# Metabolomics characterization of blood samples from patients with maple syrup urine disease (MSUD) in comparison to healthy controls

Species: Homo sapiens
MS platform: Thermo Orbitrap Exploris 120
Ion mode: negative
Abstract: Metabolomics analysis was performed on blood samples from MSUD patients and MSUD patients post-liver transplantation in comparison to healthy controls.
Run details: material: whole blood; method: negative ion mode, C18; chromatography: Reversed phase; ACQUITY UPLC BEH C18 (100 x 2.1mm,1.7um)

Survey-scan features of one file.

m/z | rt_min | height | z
364.7982 | 7.54 | 9.1e5 | -
347.7505 | 7.54 | 7.9e5 | -
136.8620 | 7.54 | 6.7e5 | -
326.7230 | 7.54 | 5.2e5 | -
256.8355 | 7.54 | 4.9e5 | -
242.7863 | 7.54 | 4.8e5 | -
244.7991 | 7.54 | 4.7e5 | -
157.9453 | 7.54 | 4.0e5 | -
290.8760 | 7.54 | 3.8e5 | -
184.8799 | 7.54 | 3.8e5 | -
336.7099 | 7.54 | 3.4e5 | -
278.8495 | 7.54 | 3.3e5 | -
186.9240 | 7.55 | 2.5e6 | -
230.8031 | 7.55 | 1.4e6 | -
288.8786 | 7.55 | 9.2e5 | -
280.7733 | 7.55 | 8.9e5 | -
345.7534 | 7.55 | 8.0e5 | -
132.8992 | 7.55 | 6.5e5 | -
152.8829 | 7.55 | 5.2e5 | -
325.7900 | 7.55 | 3.7e5 | -
157.9147 | 7.55 | 3.7e5 | -
199.8592 | 7.55 | 3.7e5 | -
180.8798 | 7.55 | 3.2e5 | -
144.8688 | 7.56 | 1.6e6 | -
156.8947 | 7.56 | 1.5e6 | -
135.8938 | 7.56 | 9.4e5 | -
184.9436 | 7.56 | 4.6e5 | -
254.8901 | 7.56 | 3.8e5 | -
185.9272 | 7.56 | 2.2e6 | -
176.8855 | 7.56 | 1.1e6 | -
139.0061 | 7.56 | 6.3e5 | -
240.7892 | 7.56 | 6.2e5 | -
150.8861 | 7.56 | 5.5e5 | -
325.7267 | 7.56 | 5.3e5 | -
314.8541 | 7.56 | 4.0e5 | -
166.8566 | 7.56 | 4.0e5 | -
234.9071 | 7.56 | 2.9e5 | -
136.8907 | 7.57 | 3.3e6 | -
156.8649 | 7.57 | 1.6e6 | -
146.8658 | 7.57 | 1.5e6 | -
